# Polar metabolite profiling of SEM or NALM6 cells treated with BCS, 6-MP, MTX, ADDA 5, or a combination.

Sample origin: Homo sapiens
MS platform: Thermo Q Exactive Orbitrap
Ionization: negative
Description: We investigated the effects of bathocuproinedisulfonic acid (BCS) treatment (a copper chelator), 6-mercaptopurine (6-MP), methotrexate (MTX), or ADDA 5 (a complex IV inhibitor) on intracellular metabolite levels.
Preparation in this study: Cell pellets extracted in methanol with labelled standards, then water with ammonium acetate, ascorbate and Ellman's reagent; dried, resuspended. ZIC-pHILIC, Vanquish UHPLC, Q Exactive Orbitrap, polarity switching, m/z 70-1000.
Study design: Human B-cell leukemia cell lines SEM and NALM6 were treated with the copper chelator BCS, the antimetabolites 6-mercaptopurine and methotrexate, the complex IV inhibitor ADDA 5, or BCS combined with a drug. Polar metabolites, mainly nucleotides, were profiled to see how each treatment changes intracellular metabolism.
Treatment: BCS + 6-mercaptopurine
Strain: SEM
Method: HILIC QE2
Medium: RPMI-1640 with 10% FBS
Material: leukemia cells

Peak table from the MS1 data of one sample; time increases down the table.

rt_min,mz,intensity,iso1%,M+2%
2.97,107.026,7.6e5,-,-
2.97,131.038,7.5e5,-,-
2.97,171.069,7.2e5,-,-
2.97,82.030,6.5e5,-,-
2.97,157.053,6.3e5,-,-
2.97,175.064,6.3e5,-,-
2.97,105.047,6.2e5,-,-
2.97,162.069,6.0e5,-,-
2.97,147.069,6.0e5,-,-
2.97,159.069,5.8e5,-,-
2.97,97.041,5.8e5,-,-
2.97,119.027,5.8e5,-,-
2.97,96.009,5.7e5,-,-
2.97,152.048,5.4e5,-,-
2.97,108.021,5.0e5,-,-
2.97,90.010,4.9e5,-,-
2.97,116.027,4.9e5,-,-
2.97,177.079,4.9e5,-,-
2.97,164.048,4.7e5,-,-
2.97,160.053,4.6e5,-,-
2.97,133.042,4.6e5,-,-
2.97,113.037,4.5e5,-,-
2.97,189.079,4.4e5,-,-
2.97,149.048,4.4e5,-,-
2.97,139.053,4.3e5,-,-
2.97,138.069,4.0e5,-,-
2.97,138.032,3.9e5,-,-
2.97,144.058,3.9e5,-,-
2.97,150.032,3.8e5,-,-
2.97,146.074,3.8e5,-,-
2.97,140.048,3.7e5,-,-
2.97,187.064,3.7e5,-,-
2.97,108.058,3.6e5,-,-
2.97,161.048,3.5e5,-,-
2.97,186.080,3.5e5,-,-
2.97,146.037,3.5e5,-,-
2.97,166.063,3.5e5,-,-
2.97,179.059,3.4e5,-,-
2.97,93.009,3.4e5,-,-
2.97,96.960,3.4e5,-,-
2.97,178.063,3.3e5,-,-
2.97,173.084,3.0e5,-,-
2.97,127.053,2.9e5,-,-
2.97,134.074,2.8e5,-,-
2.97,173.048,2.7e5,-,-
2.97,96.057,2.7e5,-,-
2.97,191.059,2.7e5,-,-
2.97,126.032,2.7e5,-,-
2.97,98.036,2.6e5,-,-
2.97,154.063,2.6e5,-,-
2.97,94.030,2.6e5,-,-
2.97,112.042,2.5e5,-,-
2.97,216.090,2.5e5,-,-
2.97,100.040,2.5e5,-,-
2.97,202.074,2.5e5,-,-
2.97,172.064,2.4e5,-,-
2.97,205.074,2.4e5,-,-
2.97,78.986,2.4e5,-,-
2.97,185.084,2.4e5,-,-
2.97,155.048,2.3e5,-,-
2.97,174.068,2.3e5,-,-
2.97,201.079,2.3e5,-,-
2.97,193.074,2.2e5,-,-
2.97,135.069,2.2e5,-,-
2.97,135.022,2.2e5,-,-
2.97,190.074,2.1e5,-,-
2.97,198.079,2.0e5,-,-
2.97,156.058,2.0e5,-,-
2.97,168.043,1.9e5,-,-
2.97,161.085,1.9e5,-,-
2.97,100.004,1.9e5,-,-
2.97,137.048,1.9e5,-,-
2.97,176.048,1.9e5,-,-
2.97,119.063,1.9e5,-,-
2.97,147.058,1.9e5,-,-
3.02,366.970,1.9e6,-,-
3.02,446.972,1.4e6,-,-
3.02,407.002,4.2e5,-,-
3.02,353.049,3.7e5,24,-
3.02,533.992,3.2e5,-,-
3.02,220.019,2.9e5,-,-
3.04,519.069,2.8e5,-,-
3.07,76.988,2.0e5,-,-
3.12,150.003,1.7e6,-,-
3.12,198.991,1.6e6,10,5
3.12,164.990,1.6e6,8,-
3.12,121.031,1.0e6,-,-
3.12,147.021,8.3e5,-,-
3.12,122.008,7.7e5,-,-
3.12,180.989,6.5e5,-,-
3.12,161.991,5.5e5,-,-
3.12,175.026,2.0e5,-,-
3.14,397.947,2.5e6,16,14
3.14,111.021,9.4e5,-,-
3.14,209.003,3.3e5,-,-
3.14,126.021,3.2e5,-,-
3.14,141.032,2.9e5,-,-
3.14,72.993,2.5e5,-,-
3.14,155.048,2.1e5,-,-
3.14,162.032,1.9e5,-,-
